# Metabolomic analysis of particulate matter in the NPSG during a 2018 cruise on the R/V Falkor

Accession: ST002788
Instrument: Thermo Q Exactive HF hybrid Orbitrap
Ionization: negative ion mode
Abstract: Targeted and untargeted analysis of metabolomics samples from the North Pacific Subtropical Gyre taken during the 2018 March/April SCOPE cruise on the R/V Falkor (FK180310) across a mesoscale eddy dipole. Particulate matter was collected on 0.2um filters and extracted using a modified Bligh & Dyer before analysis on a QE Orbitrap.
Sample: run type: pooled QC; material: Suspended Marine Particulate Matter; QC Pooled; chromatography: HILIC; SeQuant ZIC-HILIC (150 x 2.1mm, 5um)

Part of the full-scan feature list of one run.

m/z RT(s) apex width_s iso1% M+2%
92.959 506 1.3e6 4 - -
94.924 510 1.4e6 9 - -
92.959 511 1.3e6 22 - -
132.867 511 1.0e6 7 - -
106.040 515 3.4e6 20 - -
160.841 536 2.5e7 5 - -
162.838 536 2.3e7 4 - -
197.808 536 2.2e7 5 - -
92.927 536 7.0e6 5 - -
94.924 536 4.9e6 4 - -
132.867 536 1.7e6 4 - -
96.921 536 8.4e5 4 - -
193.979 540 1.1e6 23 - -
195.976 541 1.5e6 23 - -
89.969 541 8.8e5 21 - -
70.945 542 3.4e6 27 - -
142.972 544 1.6e6 22 - -
140.975 544 1.5e6 23 - -
87.972 544 1.3e6 23 - -
197.973 544 7.8e5 24 - -
72.942 545 2.6e6 27 - -
61.987 547 1.4e7 55 - -
146.866 550 1.3e6 49 - -
144.869 550 1.2e6 49 - -
133.886 556 1.3e6 55 - -
128.891 557 3.2e7 68 12 110
110.925 558 5.4e6 66 12 78
134.883 558 2.5e6 64 7 -
132.885 560 1.5e7 68 - -
114.919 561 9.7e5 65 - -
128.899 562 6.4e5 27 - -
111.926 563 6.7e5 7 - -
155.910 564 9.9e5 70 - -
157.908 564 8.3e5 60 - -
126.903 566 9.3e5 57 - -
96.969 567 9.2e6 66 - -
224.812 567 1.7e6 8 25 85
222.815 567 9.2e5 9 26 -
228.806 567 6.9e5 7 19 24
98.966 569 3.8e6 68 - -
92.959 570 2.6e6 15 12 39
134.864 571 7.4e5 27 - -
132.867 572 1.2e6 27 - -
60.983 575 8.2e5 16 - -
106.040 576 3.4e6 7 - -
124.006 578 1.1e6 15 - -
133.984 580 6.9e5 211 - -
205.072 581 2.2e6 65 - -
132.983 583 2.4e6 42 - -
75.993 584 1.2e6 213 - -
134.981 585 7.4e5 51 - -
255.233 589 1.0e6 129 19 -
60.983 589 9.1e5 19 - -
267.073 594 1.2e6 15 - -
106.040 596 5.3e6 15 - -
107.035 596 1.9e6 15 - -
132.056 596 1.0e6 18 - -
91.029 596 7.7e5 13 - -
96.969 602 1.4e6 38 - -
61.001 602 7.6e5 6 - -
353.150 603 1.3e6 13 - -
60.983 603 9.5e5 9 - -
61.987 608 1.9e6 6 - -
61.001 611 7.9e5 4 - -
106.040 614 5.3e6 7 5 -
91.029 614 7.3e5 21 - -
60.967 615 7.7e5 5 - -
107.035 616 1.7e6 20 - -
173.045 617 8.0e5 109 - -
76.969 617 7.2e5 121 - -
129.018 617 6.6e5 94 - -
60.967 618 7.0e5 8 - -
61.987 619 2.1e6 14 - -
60.983 619 9.7e5 9 - -
106.040 620 3.5e6 4 - -
132.056 620 1.0e6 10 - -
60.983 626 1.1e6 5 - -
94.980 638 5.6e6 174 - -
60.983 639 1.1e6 24 - -
146.045 645 9.8e5 15 - -
74.993 646 8.5e6 213 - -
76.990 646 1.4e6 213 - -
83.024 651 1.1e6 9 - -
161.045 651 8.5e5 92 - -
60.967 652 7.4e5 14 - -
106.040 655 4.5e6 5 - -
107.035 655 1.9e6 5 - -
132.056 655 1.2e6 5 - -
109.040 656 1.3e6 10 - -
145.051 656 7.6e5 12 - -
353.150 659 1.1e6 14 - -
60.983 666 1.0e6 15 - -
132.983 668 2.2e6 170 - -
60.983 668 9.7e5 5 - -
248.974 668 3.2e7 552 2 -
337.907 668 9.7e5 176 - -
109.040 678 1.7e6 4 - -
83.024 678 1.5e6 4 - -
92.024 678 7.3e5 4 - -
60.983 680 1.1e6 11 - -
